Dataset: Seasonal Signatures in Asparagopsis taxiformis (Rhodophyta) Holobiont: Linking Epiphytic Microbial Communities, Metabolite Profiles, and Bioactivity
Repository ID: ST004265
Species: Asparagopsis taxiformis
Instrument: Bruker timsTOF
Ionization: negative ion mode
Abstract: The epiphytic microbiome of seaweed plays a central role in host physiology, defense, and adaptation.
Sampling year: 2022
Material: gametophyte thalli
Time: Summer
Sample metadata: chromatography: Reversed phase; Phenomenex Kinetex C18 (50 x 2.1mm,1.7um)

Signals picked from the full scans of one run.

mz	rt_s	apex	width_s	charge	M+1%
794.9847	570	2.3e3	9	-	-
856.8221	570	2.0e3	12	-	-
888.8013	570	2.0e3	9	-	-
840.8972	570	2.0e3	14	-	-
601.0134	570	1.9e3	14	-	-
902.8259	570	1.7e3	9	-	-
804.8990	570	1.7e3	12	-	-
792.9868	570	1.7e3	10	-	-
599.0164	570	1.6e3	10	-	-
914.8450	570	1.6e3	21	-	-
912.8499	570	1.6e3	12	-	-
888.8948	570	1.6e3	9	-	-
812.9249	570	1.4e3	12	-	-
900.8285	571	3.0e3	16	-	-
798.8600	571	2.5e3	16	-	-
766.9248	571	2.1e3	13	-	-
956.8006	571	2.1e3	19	-	-
796.8634	571	1.6e3	14	-	-
654.3015	571	1.3e3	10	-	-
958.7944	573	3.1e3	14	-	-
960.7886	573	2.6e3	16	-	-
646.9610	573	2.4e3	14	-	-
642.9658	573	1.8e3	12	-	-
730.9393	575	3.0e3	16	-	-
1002.8293	575	2.6e3	9	-	-
728.9416	575	2.6e3	11	-	-
846.9006	575	2.4e3	13	-	-
932.7527	575	2.3e3	14	-	-
738.9720	575	2.3e3	14	-	-
740.9696	575	2.0e3	11	-	-
938.7457	575	2.0e3	10	-	-
902.7689	575	1.5e3	7	-	-
908.8646	577	3.4e3	8	-	-
527.1436	577	2.8e3	8	-	-
638.2715	577	2.4e3	9	-	-
612.2721	577	2.1e3	8	-	-
820.9226	577	2.0e3	8	-	-
778.8862	577	2.0e3	11	-	-
866.5308	577	1.8e3	53	-	-
297.2800	577	1.7e3	9	-	-
860.8788	577	1.7e3	16	-	-
483.1075	577	1.7e3	11	-	-
144.9236	577	1.6e3	39	-	-
862.8752	577	1.6e3	14	-	-
468.2506	577	1.4e3	8	-	-
448.2452	577	1.4e3	9	-	-
798.9359	579	3.3e3	15	-	-
485.1055	579	2.7e3	11	-	-
890.8533	579	2.4e3	17	-	-
906.8644	579	1.7e3	11	-	-
800.9305	579	1.7e3	7	-	-
411.2911	579	1.7e3	7	-	-
880.8196	579	1.5e3	13	-	-
421.2812	579	1.5e3	37	-	-
892.8454	581	3.3e3	8	-	-
579.3906	581	3.3e3	9	-	-
597.2567	581	3.2e3	9	-	-
734.3098	581	2.3e3	9	-	-
1074.6694	581	2.2e3	7	-	-
696.6154	581	2.0e3	46	-	-
1008.7768	581	1.8e3	7	-	-
994.7605	583	2.4e3	11	-	-
1072.6724	583	2.4e3	7	-	-
411.2583	583	1.4e3	13	-	-
934.8009	584	1.7e3	7	-	-
284.7420	586	1.1e3	17	-	-
369.3012	588	3.5e3	8	-	-
866.8271	588	3.3e3	13	-	-
892.8341	588	3.0e3	8	-	-
914.8141	588	3.0e3	9	-	-
864.8291	588	2.3e3	15	-	-
894.8361	588	1.9e3	15	-	-
806.5095	588	1.4e3	35	-	-
648.3116	588	1.2e3	9	-	-
938.7515	590	2.3e3	15	-	-
285.1270	590	1.7e3	19	-	-
930.8108	590	1.4e3	13	-	-
563.2492	590	1.1e3	11	-	-
221.1549	592	2.5e3	173	-	-
339.3277	592	2.4e3	9	-	-
940.7461	592	2.0e3	8	-	-
241.0741	592	1.6e3	15	-	-
634.2781	592	1.4e3	8	-	-
448.2446	594	3.2e3	9	-	-
528.2697	594	2.4e3	8	-	-
648.2477	594	2.2e3	8	-	-
862.7978	594	1.1e3	9	-	-
904.8341	596	3.0e3	13	-	-
652.2870	596	2.4e3	8	-	-
540.2725	596	2.1e3	11	-	-
325.0101	596	1.7e3	9	-	-
896.8372	596	1.5e3	11	-	-
560.2785	598	3.3e3	17	-	-
456.2701	598	2.7e3	15	-	-
463.3434	598	2.5e3	8	-	-
620.2970	598	2.4e3	13	-	-
703.3014	598	2.0e3	13	-	-
435.2973	598	1.7e3	59	-	-
656.2987	598	1.4e3	9	-	-
580.2849	598	1.2e3	8	-	-
481.3014	600	3.3e3	32	-	-
452.2950	600	3.0e3	108	-	-
720.3216	600	1.5e3	17	-	-
442.2660	600	1.3e3	24	-	-
406.2889	601	2.0e3	53	-	-
863.8486	603	3.5e3	7	-	-
865.8455	603	3.5e3	7	-	-
676.9531	603	2.5e3	11	3	189
135.8950	603	2.2e3	71	-	-
674.9571	603	1.9e3	17	-	-
477.3591	603	1.6e3	11	-	-
583.4729	603	1.5e3	19	-	-
579.3902	605	3.5e3	9	-	-
309.2805	605	3.1e3	19	-	-
353.2155	605	2.3e3	13	-	-
978.8004	607	1.9e3	9	-	-
479.3734	607	1.4e3	15	-	-
984.7478	611	2.5e3	7	-	-
992.7895	611	1.8e3	7	-	-
236.1052	611	1.3e3	13	-	-
469.2871	611	1.1e3	13	-	-
626.2716	613	3.2e3	13	-	-
958.7755	614	2.6e3	15	-	-
704.9678	614	2.1e3	9	-	-
651.5210	616	2.9e3	85	-	-
960.7733	616	2.7e3	15	-	-
994.7523	616	2.7e3	9	-	-
465.3082	616	2.5e3	59	-	-
706.9642	616	2.0e3	9	-	-
998.7448	616	1.4e3	8	-	-
996.7519	618	2.8e3	13	-	-
556.2692	618	1.7e3	39	-	-
727.6288	620	1.1e3	15	-	-
351.2033	622	3.4e3	118	-	-
708.9182	622	3.4e3	11	-	-
962.7282	622	3.0e3	11	-	-
1000.7008	622	2.9e3	11	-	-
998.7046	622	2.1e3	7	-	-
966.7212	622	2.1e3	7	-	-
712.9124	622	1.8e3	9	-	-
343.2680	622	1.2e3	11	-	-
365.2658	624	3.2e3	43	-	-
463.3439	624	3.0e3	7	-	-
367.2316	624	2.3e3	13	-	-
523.3946	627	3.4e3	65	-	-
798.9176	627	3.0e3	15	-	-
800.9157	627	1.6e3	9	-	-
297.2804	629	3.5e3	8	-	-
637.5057	629	2.6e3	74	-	-
363.1851	629	1.9e3	93	-	-
218.8310	629	1.9e3	74	-	-
554.3758	629	1.8e3	11	-	-
367.2626	629	1.7e3	30	-	-
305.0036	629	1.6e3	11	-	-
678.9704	631	3.4e3	15	-	-
536.2961	631	2.1e3	11	-	-
186.9264	631	1.8e3	8	-	-
469.2886	631	1.6e3	44	-	-
652.5249	631	1.5e3	34	-	-
345.0161	631	1.4e3	9	-	-
676.9727	633	3.2e3	15	-	-
806.8626	633	3.1e3	9	-	-
867.8632	633	2.4e3	11	-	-
200.8373	633	2.2e3	139	-	-
484.3064	633	1.2e3	11	-	-
479.3748	637	3.1e3	8	-	-
662.3262	637	3.0e3	8	-	-
616.2870	637	2.0e3	8	-	-
621.4810	637	2.0e3	86	-	-
607.4581	639	1.8e3	33	-	-
411.2907	640	3.5e3	13	-	-
491.3745	640	1.9e3	21	-	-
605.4483	640	1.4e3	53	-	-
586.3618	640	1.3e3	11	-	-
228.8330	640	1.2e3	20	-	-
493.3539	642	3.2e3	11	-	-
103.0038	642	2.2e3	55	-	-
260.8418	642	2.1e3	170	-	-
553.3119	642	1.8e3	50	-	-
653.5356	642	1.6e3	35	-	-
591.4326	642	1.5e3	39	-	-
121.0296	644	3.5e3	38	-	-
747.5335	644	3.5e3	13	1	55
731.4370	644	2.7e3	45	-	-
708.2499	644	2.7e3	9	-	-
614.3590	644	2.6e3	33	-	-
719.1291	644	2.3e3	29	-	-
718.7016	644	2.1e3	28	3	106
487.2689	644	1.9e3	60	-	-
705.8260	644	1.5e3	13	-	-
707.4907	644	1.5e3	28	-	-
779.5732	644	1.5e3	34	-	-
625.3997	644	1.5e3	37	-	-
115.0404	644	1.5e3	38	-	-
420.1532	644	1.4e3	21	-	-
823.5562	644	1.3e3	9	-	-
523.3409	644	1.2e3	15	-	-
865.5240	644	1.1e3	11	-	-
479.3054	646	3.5e3	48	-	-
765.5567	646	3.2e3	35	-	-
539.3272	646	3.1e3	45	-	-
724.4571	646	2.9e3	75	-	-
591.3375	646	2.8e3	44	-	-
657.3356	646	2.8e3	48	1	62
510.2637	646	2.8e3	42	-	-
721.5011	646	2.8e3	42	1	68
367.1628	646	2.5e3	68	-	-
738.4732	646	2.3e3	45	-	-
719.1479	646	2.2e3	11	3	93
719.0977	646	2.0e3	16	-	-
719.7415	646	2.0e3	31	-	-
718.9264	646	2.0e3	31	-	-
719.0709	646	2.0e3	28	-	-
645.5139	646	1.9e3	68	-	-
736.5297	646	1.9e3	46	-	-
704.9325	646	1.8e3	13	-	-
719.0043	646	1.8e3	30	-	-
704.7284	646	1.8e3	11	-	-
705.7110	646	1.7e3	9	-	-
660.2891	646	1.6e3	11	-	-
531.3726	646	1.5e3	52	-	-
704.8023	646	1.5e3	11	3	116
705.9191	646	1.5e3	11	-	-
601.3563	646	1.4e3	15	-	-
705.8945	646	1.4e3	19	-	-
821.5455	646	1.4e3	30	-	-
410.2661	646	1.3e3	20	-	-
678.6036	646	1.2e3	26	-	-
421.2814	646	1.2e3	23	-	-
647.3066	648	3.3e3	45	-	-
719.6001	648	3.3e3	34	-	-
611.3840	648	2.9e3	45	-	-
649.3073	648	2.4e3	31	-	-
655.5525	648	2.4e3	56	-	-
718.8977	648	2.2e3	27	-	-
719.6427	648	2.1e3	16	3	72
718.9454	648	2.1e3	25	2	71
669.6051	648	2.0e3	35	-	-
704.9035	648	2.0e3	30	-	-
719.6814	648	1.9e3	11	-	-
719.8830	648	1.9e3	25	-	-
696.6157	648	1.9e3	35	-	-
719.7120	648	1.9e3	30	-	-
704.9678	648	1.9e3	27	2	105
718.8617	648	1.8e3	16	-	-
755.4267	648	1.8e3	34	-	-
581.4348	648	1.8e3	35	-	-
704.8360	648	1.7e3	7	-	-
733.4353	648	1.7e3	46	-	-
704.8801	648	1.7e3	27	-	-
325.1854	648	1.6e3	35	-	-
718.6563	648	1.6e3	13	2	119
705.8772	648	1.5e3	9	-	-
671.3513	648	1.5e3	33	-	-
514.2730	648	1.5e3	7	-	-
433.2637	648	1.4e3	36	-	-
827.5864	648	1.4e3	31	-	-
791.5445	648	1.4e3	23	-	-
815.5888	650	2.9e3	32	1	51
845.6372	650	2.8e3	43	1	70
717.5760	650	2.6e3	23	-	-
655.5039	650	2.0e3	38	-	-
618.2832	650	1.7e3	31	-	-
671.2971	650	1.7e3	34	-	-
343.2680	650	1.7e3	47	-	-
684.2938	650	1.3e3	19	-	-
596.3776	652	1.9e3	40	-	-
639.5208	652	1.8e3	37	-	-
779.5176	652	1.6e3	26	-	-
788.6729	653	3.4e3	67	-	-
372.3044	653	3.1e3	7	-	-
763.5797	653	2.8e3	65	-	-
732.3304	653	2.1e3	25	-	-
171.1393	653	1.8e3	46	-	-
746.3466	653	1.7e3	19	-	-
755.5280	656	3.4e3	40	-	-
749.5432	656	1.8e3	31	-	-
491.3748	658	3.2e3	9	-	-
723.4984	658	2.6e3	39	-	-
477.3605	658	2.4e3	12	-	-
582.3591	658	2.2e3	72	-	-
682.6303	658	2.1e3	36	-	-
129.0559	658	2.1e3	58	-	-
477.3876	658	1.7e3	39	-	-
115.0766	658	1.6e3	26	-	-
612.3846	658	1.6e3	30	-	-
764.5813	658	1.5e3	30	-	-
679.4504	660	3.1e3	41	-	-
548.4249	660	3.1e3	81	-	-
585.3606	660	3.0e3	58	1	45
172.8434	660	2.3e3	58	-	-
171.1031	660	2.0e3	70	-	-
599.3694	660	1.8e3	41	-	-
214.8353	660	1.7e3	23	-	-
667.3094	660	1.5e3	9	-	-
664.4914	662	3.5e3	97	1	50
118.9269	662	3.5e3	44	-	-
466.0338	662	3.2e3	7	-	-
707.5800	662	3.1e3	38	1	45
760.6204	662	2.9e3	58	1	44
561.4386	662	2.7e3	58	1	56
465.3380	662	2.3e3	7	-	-
199.1706	662	2.2e3	76	-	-
741.6453	662	2.0e3	31	-	-
555.3100	662	1.9e3	39	-	-
538.3945	662	1.8e3	39	-	-
511.2609	662	1.6e3	40	-	-
569.2833	662	1.6e3	27	-	-
365.2191	662	1.5e3	45	-	-
680.4776	662	1.5e3	21	-	-
480.3076	662	1.4e3	33	-	-
737.4713	663	3.2e3	43	-	-
773.5420	663	3.1e3	14	1	57
787.5577	663	2.9e3	11	-	-
174.0776	663	2.8e3	44	-	-
383.1751	663	2.8e3	46	-	-
580.3053	663	2.3e3	10	-	-
311.1177	663	2.2e3	61	-	-
536.3836	663	2.1e3	21	-	-
766.5587	663	1.9e3	35	-	-
279.2337	663	1.9e3	34	-	-
554.3643	663	1.8e3	36	-	-
705.1548	663	1.7e3	20	-	-
537.3518	663	1.6e3	17	-	-
712.2636	663	1.5e3	9	-	-
722.3001	663	1.5e3	21	-	-
1105.7561	663	1.5e3	24	-	-
718.8762	663	1.5e3	10	-	-
138.9402	663	1.5e3	14	-	-
865.5255	663	1.4e3	17	-	-
705.7426	663	1.4e3	10	-	-
704.7477	663	1.3e3	19	3	124
715.4241	663	1.3e3	7	-	-
603.4638	663	1.3e3	11	-	-
763.5149	663	1.3e3	7	-	-
659.3795	663	1.3e3	16	-	-
311.1689	663	1.3e3	23	-	-
443.1420	665	3.5e3	60	-	-
735.5282	665	3.2e3	60	-	-
555.2672	665	2.4e3	112	-	-
411.1701	665	2.2e3	100	-	-
589.4485	665	2.2e3	20	-	-
773.6337	665	2.0e3	44	-	-
713.4262	665	2.0e3	38	-	-
756.5303	665	2.0e3	34	-	-
705.1814	665	1.9e3	8	3	94
526.3136	665	1.8e3	50	-	-
660.2874	665	1.8e3	9	-	-
705.0144	665	1.8e3	33	2	99
797.5567	665	1.8e3	40	1	81
704.8664	665	1.7e3	28	3	101
719.1113	665	1.7e3	11	-	-
719.0339	665	1.6e3	13	-	-
702.3034	665	1.5e3	17	-	-
719.1804	665	1.5e3	10	-	-
841.4811	665	1.4e3	30	-	-
704.7675	665	1.3e3	9	-	-
656.5550	665	1.3e3	19	-	-
143.1079	665	1.3e3	15	-	-
549.4219	665	1.2e3	12	-	-
435.3482	667	3.3e3	7	-	-
410.0155	667	2.8e3	34	-	-
194.9061	667	2.4e3	18	-	-
615.3622	667	2.0e3	42	-	-
539.3914	667	1.9e3	42	-	-
757.5258	667	1.7e3	34	-	-
705.0507	667	1.7e3	19	-	-
601.3543	667	1.7e3	19	-	-
718.9622	667	1.6e3	13	-	-
719.9282	667	1.6e3	9	-	-
705.3751	667	1.3e3	14	3	113
704.6668	667	1.3e3	10	3	120
595.4525	667	1.2e3	19	-	-
721.5497	667	1.2e3	11	-	-
275.0556	667	1.1e3	13	-	-
419.3530	669	2.3e3	11	-	-
725.4562	669	1.5e3	58	-	-
842.4799	669	1.4e3	37	-	-
998.4005	669	1.4e3	9	-	-
1008.4296	669	1.3e3	11	-	-
144.9649	670	2.2e3	216	-	-
237.0989	670	1.9e3	49	-	-
282.2516	670	1.2e3	7	-	-
343.0207	671	3.4e3	7	-	-
236.1058	671	1.6e3	41	-	-
253.0939	672	1.7e3	21	-	-
421.1492	674	2.0e3	88	-	-
583.4734	674	1.6e3	20	-	-
254.9867	675	2.6e3	13	-	-
552.5011	675	1.4e3	7	-	-
721.2987	676	1.6e3	7	-	-
498.3446	677	1.9e3	5	-	-
499.3388	678	1.8e3	5	-	-
708.2514	682	1.8e3	12	-	-
531.4708	682	1.6e3	18	-	-
391.0214	684	3.2e3	10	-	-
556.3020	684	2.9e3	10	-	-
298.2391	684	2.8e3	7	-	-
456.2708	684	1.6e3	7	-	-
536.2946	684	1.4e3	7	-	-
